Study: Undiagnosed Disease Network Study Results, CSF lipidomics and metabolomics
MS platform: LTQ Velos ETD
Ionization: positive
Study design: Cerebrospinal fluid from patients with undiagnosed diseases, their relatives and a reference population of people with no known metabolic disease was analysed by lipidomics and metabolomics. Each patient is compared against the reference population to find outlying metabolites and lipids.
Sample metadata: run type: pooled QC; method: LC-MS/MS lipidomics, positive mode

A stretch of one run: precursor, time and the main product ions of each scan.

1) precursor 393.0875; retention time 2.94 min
376.1740 (16)  375.2570 (121)  374.3682 (18)  361.3162 (16)  357.3572 (18)  349.2684 (18)  347.2307 (15)  337.0655 (999)  335.1824 (45)  333.2544 (43)  331.3256 (11)  318.3296 (13)  311.0894 (17)  305.3123 (17)

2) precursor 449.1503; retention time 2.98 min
449.1501 (103)  393.0881 (999)  337.0252 (557)  260.9935 (71)  163.0163 (11)

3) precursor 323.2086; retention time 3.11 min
306.1995 (80)  305.2086 (999)  291.1441 (287)  287.1106 (159)  281.1868 (82)  277.1487 (128)  265.2119 (152)  263.1858 (246)  251.1483 (64)  245.2606 (71)  235.2249 (64)  223.1361 (61)  209.1927 (70)  123.1286 (65)

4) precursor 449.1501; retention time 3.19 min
393.0881 (999)  389.1758 (13)  361.2025 (15)  337.0251 (546)  275.9262 (12)  265.0894 (13)  260.9934 (173)  220.0186 (15)  209.8411 (13)  165.0316 (14)  147.1172 (30)  132.9847 (14)  128.9538 (16)  123.0428 (17)

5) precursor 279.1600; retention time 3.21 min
279.1565 (999)  261.2210 (49)  261.1855 (115)  261.1479 (137)  261.1118 (67)  243.1407 (61)  233.1542 (58)  221.1177 (65)  219.1389 (58)  191.1064 (48)  149.0240 (475)  137.0966 (93)  121.1019 (54)  109.1010 (59)

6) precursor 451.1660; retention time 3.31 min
451.1718 (228)  434.2233 (15)  433.1934 (495)  407.2237 (11)  405.3543 (12)  395.0964 (999)  393.3180 (20)  391.2783 (23)  387.8558 (15)  387.1562 (500)  377.1795 (28)  363.2419 (17)  339.0522 (14)  331.0677 (37)

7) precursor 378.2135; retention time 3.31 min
353.6870 (398)  346.1489 (421)  320.2571 (416)  288.2041 (375)  237.8489 (345)  190.0105 (428)  149.8547 (333)  123.0811 (567)  115.0760 (532)  111.0787 (365)  99.0441 (999)  97.0646 (944)

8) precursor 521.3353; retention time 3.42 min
515.5689 (19)  504.3781 (93)  503.3083 (177)  489.3369 (21)  486.1805 (31)  485.3775 (999)  477.2769 (26)  463.2462 (92)  461.3199 (87)  445.2818 (22)  435.8682 (25)  431.3687 (18)  407.3641 (18)  391.1996 (19)

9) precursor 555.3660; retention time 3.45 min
555.3679 (489)  537.2075 (21)  423.3220 (999)  416.2234 (25)  367.1733 (15)  341.2341 (249)  298.1806 (879)  216.1260 (139)  166.1245 (38)  140.1688 (20)

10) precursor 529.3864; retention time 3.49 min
512.1873 (142)  511.2333 (211)  497.3253 (66)  485.3261 (63)  449.2979 (229)  429.3412 (342)  424.3658 (74)  399.1017 (80)  385.2929 (449)  346.2365 (293)  302.0885 (355)  228.1628 (999)  184.1716 (751)  146.0822 (590)

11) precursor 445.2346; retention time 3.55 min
429.0107 (142)  428.2986 (999)  427.2041 (475)  417.1850 (20)  413.1339 (25)  409.3729 (33)  401.1270 (21)  399.1866 (30)  387.1979 (25)  385.2152 (53)  371.1746 (21)  313.2654 (36)  271.2023 (149)  253.2238 (24)

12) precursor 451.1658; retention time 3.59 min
434.1426 (14)  433.2134 (473)  395.1141 (999)  393.2315 (12)  391.2724 (20)  387.2109 (519)  377.1896 (26)  369.3109 (11)  339.1089 (10)  331.1450 (37)

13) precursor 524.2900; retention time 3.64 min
520.3253 (23)  515.9389 (293)  507.0508 (227)  506.3593 (78)  489.0662 (26)  487.9312 (14)  476.4310 (14)  466.2649 (41)  465.2993 (36)  464.2991 (33)  452.9145 (17)  445.2132 (26)  444.3684 (999)  373.3452 (19)

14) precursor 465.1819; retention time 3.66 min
447.2909 (24)  434.0082 (11)  433.1777 (999)  409.1519 (483)  408.3164 (30)  387.8450 (22)  387.1853 (611)  377.1161 (28)  369.1830 (10)  331.1116 (42)

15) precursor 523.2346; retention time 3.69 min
517.2103 (66)  514.9180 (61)  514.2243 (50)  506.3486 (160)  505.3178 (362)  504.5068 (90)  487.2958 (123)  479.3341 (54)  465.1926 (999)  463.1853 (296)  435.2728 (74)  393.4366 (55)  351.2086 (52)  123.1126 (55)

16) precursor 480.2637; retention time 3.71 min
463.1662 (999)  424.1296 (555)  407.1048 (460)  369.1835 (485)  313.1219 (74)  195.0414 (140)  190.9158 (49)  181.0262 (146)  180.0416 (248)  179.0485 (66)  110.9607 (59)

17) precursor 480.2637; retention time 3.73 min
472.4832 (42)  471.8250 (115)  464.1653 (29)  463.2142 (999)  462.5422 (147)  461.3500 (38)  445.3242 (32)  425.1543 (99)  424.1551 (115)  422.3616 (25)  421.2796 (42)  419.9384 (48)  407.2278 (29)  400.3989 (233)

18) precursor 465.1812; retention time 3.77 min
447.1930 (14)  433.1847 (999)  409.1691 (376)  408.4145 (44)  387.8494 (16)  387.2039 (613)  377.1237 (26)  369.1896 (12)  331.1401 (35)

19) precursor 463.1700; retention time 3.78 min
463.1678 (432)  407.1032 (999)  351.0403 (206)  275.0089 (170)  177.0317 (11)  147.1174 (17)

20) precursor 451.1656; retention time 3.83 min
434.2182 (22)  433.1851 (513)  395.7854 (27)  395.1211 (999)  391.2646 (20)  387.2358 (511)  386.3309 (13)  377.1328 (26)  339.1306 (13)  331.2080 (40)

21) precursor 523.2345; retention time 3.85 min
514.9000 (38)  506.2446 (123)  505.3507 (209)  504.5510 (39)  491.3368 (32)  487.2645 (46)  465.1832 (999)  463.3467 (155)  461.2455 (27)  435.2700 (42)  409.4141 (34)  391.2542 (40)  351.2641 (34)  253.1656 (30)

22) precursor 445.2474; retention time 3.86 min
445.2539 (558)  429.1285 (254)  428.2978 (999)  427.2889 (917)  409.2042 (115)  399.3306 (85)  387.2628 (68)  385.1240 (101)  363.2559 (45)  357.1407 (85)  341.1060 (42)  283.2101 (39)  271.2113 (41)  254.9857 (39)

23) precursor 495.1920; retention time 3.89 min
477.2801 (13)  439.1351 (999)  385.2027 (11)  383.1230 (10)  369.1733 (122)  313.1261 (18)  195.1001 (13)

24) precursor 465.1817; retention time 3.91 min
447.2863 (11)  433.7673 (34)  433.1664 (999)  409.1645 (421)  408.2795 (30)  387.2274 (649)  377.1456 (27)  331.1897 (39)

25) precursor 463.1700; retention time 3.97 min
463.1711 (698)  407.1038 (999)  351.0406 (206)  275.0091 (139)  177.0317 (10)  147.1174 (13)

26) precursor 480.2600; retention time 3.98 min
476.6819 (44)  463.1664 (999)  424.1298 (618)  407.1028 (564)  369.1834 (284)  351.0336 (70)  313.1205 (49)  291.2365 (43)  275.0067 (53)  249.9400 (45)  195.0425 (169)  180.0417 (110)  179.0474 (58)  133.0865 (87)

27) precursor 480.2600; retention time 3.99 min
471.9221 (279)  464.2428 (18)  463.2067 (999)  462.5317 (92)  461.4539 (18)  445.2898 (11)  425.0876 (36)  424.1394 (133)  423.3523 (11)  409.1388 (11)  400.3109 (243)  393.0992 (13)  391.1637 (12)  369.2301 (18)

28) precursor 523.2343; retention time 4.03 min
523.2315 (999)  506.1847 (99)  505.3669 (105)  503.2122 (12)  491.1747 (19)  487.2886 (19)  465.1663 (539)  463.2231 (67)  461.1978 (14)  435.3547 (14)  409.1059 (12)  405.3249 (12)  365.3119 (11)  308.2901 (13)

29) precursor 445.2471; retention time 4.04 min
429.1462 (42)  428.3088 (999)  427.2566 (498)  410.2414 (15)  387.3357 (21)  385.2641 (21)  373.3619 (12)  313.2808 (29)  255.1577 (13)  139.1576 (14)

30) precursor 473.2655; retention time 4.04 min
467.4954 (999)  461.6775 (12)  456.3182 (28)  455.3108 (63)  454.4048 (13)  427.4232 (27)  425.3922 (183)  413.3043 (23)  408.9914 (17)  402.7522 (16)  385.3103 (12)  374.9523 (17)  360.2527 (17)  359.2192 (22)

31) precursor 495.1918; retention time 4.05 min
477.2933 (10)  439.7075 (34)  439.0915 (999)  385.1419 (15)  383.0110 (11)  369.1718 (136)  313.1902 (15)  195.0072 (15)

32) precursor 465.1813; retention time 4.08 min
433.1466 (999)  409.1282 (400)  408.3226 (35)  387.1836 (645)  377.0617 (23)  331.1295 (30)

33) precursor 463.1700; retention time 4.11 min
463.1667 (317)  407.1038 (999)  351.0408 (167)  275.0092 (104)

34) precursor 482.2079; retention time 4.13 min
474.1317 (25)  473.0675 (48)  466.1779 (17)  465.2234 (999)  464.4059 (123)  463.3923 (36)  446.4286 (15)  439.9493 (97)  426.1780 (26)  425.2148 (47)  423.1757 (24)  422.2364 (16)  421.3174 (19)  381.2083 (16)

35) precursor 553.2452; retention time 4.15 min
547.7718 (29)  544.9888 (77)  544.0941 (19)  536.3521 (25)  535.4028 (150)  534.4429 (43)  509.2205 (20)  507.3195 (29)  495.2196 (999)  493.1764 (88)  481.7647 (27)  466.2184 (44)  465.2669 (86)  423.1678 (32)

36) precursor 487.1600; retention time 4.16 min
481.9541 (999)  469.3357 (712)  439.9506 (699)  431.2279 (464)  244.2424 (413)

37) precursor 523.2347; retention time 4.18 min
517.3445 (27)  506.5557 (20)  505.2143 (107)  473.2969 (18)  470.3731 (44)  465.1449 (999)  463.2148 (63)  449.3202 (25)  424.7481 (18)  381.1583 (22)  351.2228 (22)  291.2509 (17)  211.1082 (21)  191.0443 (20)

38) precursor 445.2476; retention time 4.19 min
429.0648 (540)  428.3412 (526)  427.3192 (999)  426.3639 (119)  413.2718 (231)  403.2916 (118)  401.1532 (179)  387.2178 (120)  385.2217 (355)  370.1769 (104)  357.1920 (106)  329.0999 (115)  325.0533 (125)  291.1946 (142)

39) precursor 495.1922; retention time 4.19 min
439.8471 (28)  439.1121 (999)  385.1981 (10)  383.1363 (10)  369.2005 (134)  313.1535 (16)  194.9956 (15)

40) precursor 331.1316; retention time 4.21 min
314.2315 (21)  313.2001 (156)  301.2412 (26)  295.1990 (20)  285.2391 (27)  275.0521 (999)  273.1530 (14)  271.2303 (22)  243.2083 (15)  231.0749 (396)  227.0903 (102)  180.9969 (71)  175.0221 (639)  101.0873 (42)

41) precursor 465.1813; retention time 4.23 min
433.2068 (999)  409.1104 (632)  387.2194 (631)  377.0793 (28)  331.1618 (31)

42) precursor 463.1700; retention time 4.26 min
463.1665 (297)  407.1037 (999)  351.0406 (169)  275.0091 (94)

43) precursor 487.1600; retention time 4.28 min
482.0355 (999)  439.9742 (617)  431.2650 (117)

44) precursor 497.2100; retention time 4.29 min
479.2400 (266)  465.2095 (587)  454.9099 (18)  447.1960 (233)  441.1981 (102)  440.1810 (61)  439.2454 (16)  419.8613 (28)  419.2417 (999)  409.1617 (18)  401.2375 (438)  371.2246 (19)  301.1766 (25)  197.0748 (132)

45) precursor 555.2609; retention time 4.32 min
546.8419 (34)  538.3152 (12)  537.3132 (48)  536.5611 (19)  523.3692 (15)  513.5045 (22)  497.2524 (999)  496.2636 (77)  495.2237 (71)  493.2004 (11)  465.2071 (15)  374.8563 (10)

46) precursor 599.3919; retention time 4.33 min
599.3914 (999)  581.3702 (32)  538.3330 (24)  499.2852 (109)  467.3345 (506)  424.2932 (26)  416.2187 (272)  385.2507 (372)  302.1844 (198)  298.1564 (596)  216.0824 (466)  184.1415 (125)  166.1430 (28)  159.0518 (37)

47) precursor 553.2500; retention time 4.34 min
553.2444 (212)  495.1932 (999)  460.9482 (80)  439.1282 (182)  303.9575 (64)  297.8654 (65)  297.6955 (60)  233.1947 (61)  212.1389 (59)  193.2303 (64)  188.9291 (63)  162.1346 (65)  101.9300 (59)  92.0970 (62)

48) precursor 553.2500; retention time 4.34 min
546.8411 (21)  544.8389 (82)  536.4562 (16)  535.3940 (93)  534.5182 (20)  517.3262 (11)  508.9954 (34)  506.1404 (14)  495.2068 (999)  493.0932 (46)  479.3232 (28)  474.8177 (15)  466.2596 (99)  465.2509 (127)

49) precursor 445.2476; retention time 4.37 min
429.3078 (287)  427.2441 (999)  417.1500 (158)  413.1848 (275)  387.2771 (145)  385.1731 (191)  363.1316 (126)  353.2786 (283)  326.7822 (181)  324.7987 (96)  319.1204 (128)  255.1043 (159)  196.9996 (146)  137.0132 (147)

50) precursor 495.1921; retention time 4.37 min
439.9215 (35)  439.1576 (999)  369.2382 (123)  313.1695 (14)  195.0613 (15)

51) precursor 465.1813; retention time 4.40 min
433.1706 (999)  409.1344 (239)  408.2576 (34)  387.8286 (18)  387.2088 (640)  377.1154 (27)  369.1768 (11)  331.1660 (39)

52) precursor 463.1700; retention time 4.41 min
463.1665 (241)  407.1035 (999)  351.0405 (207)  275.0090 (97)  177.0315 (11)  147.1175 (10)

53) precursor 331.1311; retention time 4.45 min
313.1909 (68)  301.2074 (15)  289.2365 (12)  275.0696 (999)  271.2641 (26)  243.1794 (12)  231.0647 (426)  227.0917 (87)  181.0372 (74)  175.0103 (684)  101.1373 (47)  83.0760 (107)

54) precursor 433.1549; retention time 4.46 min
416.3345 (11)  415.3538 (36)  414.3772 (24)  403.2152 (11)  397.3336 (14)  396.3541 (19)  388.2158 (160)  387.2460 (67)  377.1156 (999)  347.1055 (58)  321.0277 (248)  241.0381 (17)  146.9934 (27)

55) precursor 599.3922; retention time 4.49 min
581.2847 (22)  539.0837 (19)  499.2965 (423)  467.3281 (173)  459.2520 (41)  416.2088 (24)  385.2719 (241)  302.1588 (131)  298.1795 (999)  216.0702 (344)  202.0638 (21)  184.1323 (616)  166.2063 (40)  159.0232 (21)

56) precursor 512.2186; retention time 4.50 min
495.2659 (999)  494.3024 (75)  477.1543 (19)  469.3436 (16)  468.1000 (15)  467.2995 (144)  466.5471 (25)  456.1756 (28)  454.3748 (12)  452.4643 (29)  447.0696 (15)  441.2513 (21)  434.0614 (16)  414.2693 (17)

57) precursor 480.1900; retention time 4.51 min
472.9328 (11)  471.9557 (999)  463.1543 (898)  461.4021 (24)  445.2249 (15)  425.2195 (79)  424.0959 (74)  423.1844 (74)  422.2227 (11)  420.2979 (11)  419.4379 (10)  408.8504 (90)  387.3361 (18)  179.0853 (21)

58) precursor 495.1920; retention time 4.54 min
495.1981 (477)  440.1355 (26)  439.1531 (999)  383.1261 (13)  369.1838 (136)  313.1345 (15)  195.0310 (24)

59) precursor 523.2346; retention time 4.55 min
517.1118 (184)  505.2858 (351)  504.3757 (70)  493.1545 (107)  467.2025 (183)  465.2039 (999)  464.1532 (104)  463.1725 (385)  449.1726 (78)  435.3194 (76)  434.3376 (97)  321.3351 (75)  319.3331 (62)  279.2130 (74)

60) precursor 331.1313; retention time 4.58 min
313.2648 (31)  301.1094 (24)  283.1249 (13)  275.0641 (999)  231.0736 (399)  227.0713 (83)  181.0820 (55)  175.0325 (611)  101.1125 (34)  83.0955 (119)

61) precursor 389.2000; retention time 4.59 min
389.2002 (301)  333.1374 (999)  332.1352 (284)  331.1359 (21)  277.0732 (32)  276.0721 (21)  233.0827 (13)  232.0839 (19)  193.0849 (10)  177.0199 (16)  176.0193 (20)  175.0160 (13)  115.0231 (11)

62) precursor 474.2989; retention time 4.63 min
468.4427 (73)  467.7443 (205)  457.2426 (999)  456.3676 (494)  455.4569 (248)  441.4081 (63)  439.3421 (329)  437.2148 (137)  425.4680 (101)  414.4000 (134)  399.2290 (62)  397.3204 (71)  387.2131 (819)  153.1989 (58)

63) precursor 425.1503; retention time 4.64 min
408.3501 (204)  407.3137 (999)  406.4294 (182)  395.2169 (307)  389.3086 (204)  379.2679 (107)  367.2258 (139)  365.1406 (437)  351.2921 (143)  337.1534 (182)  325.0885 (376)  323.2203 (108)  295.0848 (136)  181.1419 (120)

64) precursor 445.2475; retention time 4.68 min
439.0866 (455)  429.1776 (368)  428.3932 (800)  427.4368 (999)  409.3540 (212)  399.2071 (224)  391.1059 (441)  389.1728 (467)  386.9916 (245)  385.1903 (707)  360.2532 (235)  223.2795 (353)  209.0526 (243)  207.2153 (265)

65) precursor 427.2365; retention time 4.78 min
410.3187 (317)  409.2731 (999)  381.2759 (144)  368.9805 (257)  367.2102 (367)  353.1981 (107)  315.1577 (565)  297.2643 (131)  295.2355 (150)  283.1323 (142)  269.2287 (264)  239.2392 (128)  203.1908 (108)  185.0627 (246)

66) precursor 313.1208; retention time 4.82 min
295.1163 (250)  285.2214 (25)  283.0930 (34)  281.1639 (23)  277.1661 (31)  271.0794 (45)  267.1840 (57)  257.0074 (999)  253.1863 (42)  239.1090 (27)  227.0178 (123)  225.0175 (44)  174.9990 (275)  83.0660 (633)

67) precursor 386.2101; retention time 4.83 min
377.7474 (40)  369.8889 (48)  369.2120 (999)  368.3140 (246)  354.3559 (78)  351.1925 (93)  350.1097 (64)  343.0030 (34)  341.9248 (31)  341.0415 (35)  331.2553 (43)  328.1651 (72)  327.1715 (33)  326.1769 (87)

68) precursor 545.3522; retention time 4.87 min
528.1986 (524)  527.2075 (999)  513.3498 (316)  510.3259 (254)  509.1069 (187)  503.1621 (258)  501.3342 (285)  489.1822 (637)  488.1832 (354)  487.2606 (446)  485.1152 (794)  474.7883 (226)  399.0179 (198)  355.2401 (186)

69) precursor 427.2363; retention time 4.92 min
427.2343 (999)  418.9814 (105)  410.2907 (247)  409.1862 (539)  391.2884 (85)  369.1822 (125)  367.1816 (192)  353.2552 (101)  339.2718 (144)  315.2993 (431)  297.1594 (160)  295.1419 (113)  269.2633 (147)  185.1436 (193)

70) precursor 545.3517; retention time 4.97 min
528.2902 (359)  527.2815 (899)  513.3843 (189)  510.2663 (193)  509.2715 (187)  501.3562 (149)  489.1583 (999)  487.1808 (292)  485.0831 (500)  482.2596 (119)  471.2903 (171)  419.2490 (120)  415.2947 (188)  413.1692 (138)

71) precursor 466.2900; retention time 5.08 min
466.2940 (617)  448.2838 (166)  393.0881 (32)  283.2278 (28)  258.1108 (27)  184.0739 (999)  104.1072 (534)

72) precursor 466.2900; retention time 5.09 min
449.1305 (242)  448.3241 (999)  184.0453 (280)  104.0951 (148)

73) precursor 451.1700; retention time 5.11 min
451.1645 (436)  433.1555 (500)  395.1032 (923)  387.1949 (538)  377.0930 (400)  369.1846 (82)  339.0410 (133)  331.1317 (999)  321.0306 (60)  275.0692 (44)  260.9935 (72)  231.0791 (77)  175.0161 (54)  165.0318 (158)

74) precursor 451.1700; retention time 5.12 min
433.1665 (527)  418.2881 (11)  395.7568 (35)  395.1215 (999)  394.1810 (99)  393.2709 (30)  391.2351 (15)  387.8073 (15)  387.1972 (563)  377.0898 (21)  339.1212 (15)  331.1428 (37)

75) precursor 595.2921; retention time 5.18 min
583.4597 (12)  539.2297 (89)  501.1372 (16)  481.1769 (999)  425.1141 (284)  409.1093 (68)  369.1844 (18)  246.1721 (11)  213.0562 (67)  195.0424 (16)  159.9249 (11)  133.0855 (17)  123.0811 (15)  121.0286 (29)

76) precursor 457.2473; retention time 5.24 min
440.3669 (372)  439.3253 (999)  425.3007 (177)  421.2923 (168)  413.3435 (285)  411.3779 (166)  399.2757 (244)  397.0728 (499)  369.1471 (184)  327.3569 (174)  325.2367 (172)  213.0566 (152)  157.1838 (120)  156.1340 (553)

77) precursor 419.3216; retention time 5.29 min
373.3164 (74)  372.3107 (40)  209.1230 (660)  208.1168 (28)  192.0964 (999)  191.1115 (27)  191.0903 (877)  190.0841 (58)  163.1174 (439)  162.1112 (206)  150.0860 (25)  149.0795 (24)  134.0908 (37)  133.0845 (41)

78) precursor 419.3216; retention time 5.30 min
402.1072 (20)  401.3285 (306)  400.3600 (178)  399.4187 (17)  373.3141 (99)  372.3436 (76)  209.1303 (999)  208.2161 (121)  192.1117 (122)  191.1480 (139)  190.0980 (20)  163.1483 (57)  162.1303 (27)

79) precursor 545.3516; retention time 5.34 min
539.4323 (755)  536.9616 (863)  536.0938 (390)  528.3823 (399)  527.4268 (733)  515.3463 (573)  513.4326 (537)  510.6057 (497)  489.2354 (999)  487.5938 (610)  484.7763 (724)  419.3600 (543)  313.1158 (352)  244.9839 (688)

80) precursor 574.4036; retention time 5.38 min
565.9531 (348)  565.2298 (999)  557.3770 (425)  556.4974 (367)  542.4604 (73)  539.3033 (106)  538.5464 (67)  527.3978 (101)  515.1855 (68)  514.2298 (82)  497.5863 (105)  366.1260 (94)  322.0625 (131)  300.0266 (63)

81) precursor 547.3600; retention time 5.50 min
538.9098 (169)  538.2385 (280)  530.4153 (772)  529.4338 (999)  528.4357 (74)  511.5311 (110)  489.3275 (116)  488.3790 (111)  487.3002 (730)  475.2841 (59)  459.3921 (114)  431.1251 (82)  415.3325 (68)  387.2523 (96)

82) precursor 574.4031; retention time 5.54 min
565.9496 (93)  565.3026 (232)  557.3875 (700)  556.3327 (999)  555.3260 (158)  542.4202 (199)  539.3460 (344)  538.0490 (87)  514.3713 (150)  497.3602 (227)  487.2967 (93)  481.3130 (135)  479.4249 (93)  432.2769 (91)

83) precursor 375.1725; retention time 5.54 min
375.1740 (618)  319.1107 (999)  263.0480 (470)

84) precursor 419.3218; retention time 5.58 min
373.3166 (76)  372.3108 (40)  209.1230 (653)  208.1169 (37)  192.0964 (999)  191.1118 (24)  191.0903 (876)  190.0842 (64)  163.1174 (446)  162.1112 (220)  150.0859 (23)  149.0794 (20)  134.0908 (34)  133.0845 (40)

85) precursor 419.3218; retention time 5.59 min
401.3323 (277)  400.3362 (173)  399.3454 (14)  373.3498 (100)  372.3242 (67)  209.1185 (999)  208.2453 (121)  192.1171 (130)  191.1418 (146)  190.1261 (20)  163.1544 (54)  162.1642 (26)

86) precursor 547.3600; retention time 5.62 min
539.0309 (198)  538.1613 (999)  530.4431 (430)  529.4296 (447)  528.5728 (71)  511.2935 (46)  489.2421 (68)  488.3401 (162)  487.3359 (590)  475.1130 (99)  459.3368 (39)  431.3397 (45)  387.4539 (35)  374.9554 (42)

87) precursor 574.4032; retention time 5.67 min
557.4361 (615)  556.5079 (999)  555.6638 (134)  542.3801 (46)  539.4623 (75)  538.8474 (44)  524.7543 (47)  522.7968 (30)  514.2008 (33)  500.2635 (37)  497.4387 (102)  487.3170 (65)  425.3898 (41)  416.3628 (58)

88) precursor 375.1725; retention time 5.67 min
375.1739 (617)  319.1106 (999)  263.0479 (456)

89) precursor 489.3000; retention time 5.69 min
433.2423 (187)  432.2410 (61)  400.6533 (32)  377.1795 (999)  376.1772 (697)  375.7046 (31)  375.1700 (142)  337.2128 (30)  321.1163 (170)  320.1129 (159)  263.0408 (40)  230.7944 (31)  176.9843 (31)  99.0147 (31)

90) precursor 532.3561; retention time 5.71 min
487.2990 (317)  431.2358 (842)  375.1734 (999)  319.1093 (37)

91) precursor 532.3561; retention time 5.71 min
515.3530 (35)  488.2504 (11)  487.3051 (999)  431.2477 (215)  375.1700 (10)
